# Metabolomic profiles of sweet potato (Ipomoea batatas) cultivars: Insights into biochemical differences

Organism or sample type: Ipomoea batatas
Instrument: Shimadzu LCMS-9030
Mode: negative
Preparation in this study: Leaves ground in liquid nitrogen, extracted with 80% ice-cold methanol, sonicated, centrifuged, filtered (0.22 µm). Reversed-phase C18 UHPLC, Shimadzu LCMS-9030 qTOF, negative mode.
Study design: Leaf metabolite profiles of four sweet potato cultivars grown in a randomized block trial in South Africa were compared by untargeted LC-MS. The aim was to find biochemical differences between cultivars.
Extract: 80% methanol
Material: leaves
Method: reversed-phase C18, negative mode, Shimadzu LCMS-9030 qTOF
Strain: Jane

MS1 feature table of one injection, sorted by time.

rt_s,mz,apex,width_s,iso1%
84,353.6222,9.8e2,7,-
85,353.4158,1.5e3,10,-
85,474.0430,9.4e2,10,-
86,353.6960,1.2e3,3,-
86,354.4107,1.6e3,15,-
86,353.4003,1.0e3,3,-
87,707.3266,1.2e3,4,-
87,539.1179,1.7e3,18,-
87,354.0540,1.3e3,6,-
87,747.1422,1.1e3,16,-
87,354.2549,1.3e3,16,-
87,354.8126,1.1e3,11,-
87,453.0127,3.5e3,21,-
87,354.3256,1.5e3,16,-
88,354.0330,1.2e3,11,-
88,356.0980,2.8e3,16,-
88,354.2772,1.7e3,16,-
88,345.1196,1.1e3,13,-
89,353.5540,2.2e3,10,34
89,723.1799,1.8e3,8,46
89,354.3660,1.6e3,17,-
89,715.1705,1.6e3,13,45
89,354.6897,1.2e3,15,-
89,353.4576,2.1e3,9,-
89,354.4328,1.7e3,6,-
89,354.5402,9.9e2,12,-
89,353.4852,2.3e3,15,-
89,353.7247,2.1e3,5,34
89,203.0825,1.4e3,9,-
89,353.6218,1.3e3,3,-
89,353.2885,1.1e3,6,-
89,353.7595,1.0e3,2,-
89,354.2316,2.0e3,17,-
89,135.0448,1.7e3,13,-
89,708.3625,1.3e3,2,-
89,354.7472,1.1e3,10,-
89,354.7197,9.9e2,16,-
89,761.1017,3.6e3,14,-
89,354.3020,1.8e3,17,-
89,353.9450,1.8e3,7,-
89,354.4836,1.5e3,9,-
89,353.9237,1.5e3,9,28
90,354.2083,2.6e3,18,-
90,354.3447,2.0e3,11,-
90,732.1702,1.2e3,8,-
90,353.8141,1.2e3,10,-
90,355.2051,1.1e3,16,-
90,354.6597,9.8e2,14,-
90,353.3890,2.1e3,8,-
90,354.4576,1.7e3,9,52
90,354.5136,1.4e3,12,-
90,355.2300,9.8e2,17,-
90,353.3301,2.2e3,9,-
90,353.5095,2.0e3,5,47
90,353.7879,1.8e3,10,-
90,354.3894,1.5e3,13,-
90,355.1798,1.0e3,10,-
91,545.1160,1.4e3,15,-
91,353.9883,1.3e3,4,-
91,353.6999,2.2e3,4,-
91,746.1428,2.1e3,16,-
91,353.3664,2.0e3,5,-
91,353.3047,1.8e3,5,-
91,452.0611,2.7e3,18,-
91,705.1684,1.7e3,10,58
91,353.9675,1.5e3,3,-
91,762.1046,1.4e3,11,-
91,353.4430,1.3e3,3,-
91,353.6633,1.2e3,5,62
92,365.0188,3.5e3,12,-
92,353.5785,2.0e3,6,-
92,354.1861,1.3e3,13,-
92,452.0057,2.5e3,21,-
92,179.0348,2.4e3,15,-
92,751.1479,2.6e3,18,44
92,351.0726,1.9e3,17,-
92,729.3280,1.5e3,3,-
92,353.3625,1.8e3,2,70
92,353.4292,1.4e3,10,-
92,353.6502,1.2e3,3,-
92,353.2772,1.1e3,3,-
93,353.8974,1.2e3,9,-
93,367.0674,1.2e3,16,-
94,353.6782,1.4e3,1,-
94,353.0070,1.4e3,1,-
94,353.7687,1.1e3,2,-
94,353.6222,9.6e2,2,-
94,454.0157,1.0e3,19,-
94,178.9944,3.0e3,3,-
95,353.8003,1.1e3,2,-
95,411.0468,1.9e3,24,-
95,353.7386,1.2e3,1,-
95,353.3041,1.0e3,2,-
95,691.1529,9.6e2,6,-
95,443.0578,2.1e3,8,-
96,353.2212,3.5e3,7,-
96,353.3991,1.0e3,1,-
96,353.6702,1.2e3,2,-
99,373.0335,2.6e3,7,-
101,375.0306,1.0e3,7,-
101,353.2064,3.4e3,2,-
101,353.2002,2.7e3,2,-
101,447.1151,2.7e3,8,-
103,353.2115,1.9e3,1,-
103,383.0623,1.0e3,7,-
103,353.2050,2.1e3,2,-
104,353.1947,1.2e3,1,-
104,461.1310,2.3e3,11,-
107,219.0510,3.0e3,14,-
107,503.1414,1.2e3,13,-
112,138.0274,1.4e3,7,-
114,311.0774,1.1e3,10,-
117,229.1558,2.2e3,8,-
118,379.0807,1.0e3,9,-
119,189.0767,1.2e3,9,-
122,190.9282,9.4e2,6,-
122,336.0678,1.4e3,11,-
122,334.0703,3.7e3,10,27
123,261.1281,1.1e3,7,-
123,339.1299,1.3e3,11,-
123,389.1102,9.8e2,12,-
123,298.0935,1.1e3,7,-
124,345.1048,1.2e3,6,-
126,409.0732,1.2e3,15,-
127,345.1183,1.1e3,3,-
129,353.2074,1.3e3,1,-
131,353.2059,1.3e3,1,-
131,408.0690,1.1e3,17,-
131,353.1966,1.5e3,2,-
132,339.0723,2.9e3,13,-
132,353.2041,1.6e3,1,-
133,365.0521,9.7e2,13,-
134,727.1955,1.3e3,11,-
134,443.0580,1.0e3,13,-
134,355.0943,1.4e3,14,-
135,375.0701,3.5e3,16,-
136,403.1614,1.7e3,16,-
136,421.0757,1.7e3,15,-
136,135.0448,1.2e3,12,-
137,438.0731,1.3e3,13,-
138,391.0650,1.5e3,11,-
139,459.0526,1.1e3,15,-
139,285.0439,1.7e3,13,-
140,467.0554,1.1e3,11,-
140,427.0418,1.6e3,10,-
141,468.0005,1.1e3,11,-
141,120.9961,9.9e2,11,-
141,367.0656,1.2e3,14,-
144,299.0773,2.6e3,12,-
147,313.0931,1.9e3,13,-
147,327.0724,1.5e3,18,-
148,296.0826,1.1e3,7,-
148,332.0592,3.6e3,12,19
148,153.0189,2.0e3,11,-
151,220.0614,2.9e3,14,20
151,343.0943,1.5e3,15,-
156,399.0939,3.1e3,15,-
159,417.1044,1.5e3,13,-
159,126.9046,2.6e3,86,-
161,439.0881,1.2e3,11,-
162,112.9852,1.1e3,10,-
163,174.9559,1.1e3,21,-
164,190.9284,1.0e3,26,-
168,343.1019,1.9e3,15,-
168,353.1456,1.8e3,6,-
169,539.1096,1.1e3,21,-
170,342.0911,2.7e3,9,-
171,409.0758,2.5e3,7,-
173,247.0219,2.5e3,5,-
173,323.9576,1.3e3,6,-
173,278.9601,9.7e2,4,-
174,353.1992,2.0e3,4,-
174,443.0576,1.7e3,5,-
174,577.0949,1.1e3,4,-
174,343.0998,9.4e2,2,-
174,134.0369,1.4e3,9,-
175,359.0774,2.9e3,6,24
175,367.0654,3.0e3,14,-
175,413.0448,9.8e2,6,-
176,353.2212,3.4e3,6,-
176,751.1488,2.1e3,13,-
176,437.0436,1.7e3,7,-
176,353.6701,1.3e3,2,-
176,411.0470,2.3e3,13,-
176,135.0134,2.1e3,2,-
176,353.6073,2.1e3,1,-
176,391.0452,1.1e3,8,-
176,515.1404,1.0e3,25,-
177,708.3293,3.5e3,2,-
177,541.1173,2.8e3,10,44
177,708.0355,1.1e3,2,-
177,717.1662,1.8e3,10,32
177,553.1180,1.6e3,10,-
177,707.3475,3.1e3,4,-
177,540.1193,9.9e2,9,-
178,707.7673,1.5e3,4,-
178,353.0175,2.8e3,2,-
178,707.7793,1.8e3,1,-
178,708.4786,1.2e3,3,-
178,135.0186,9.8e2,2,-
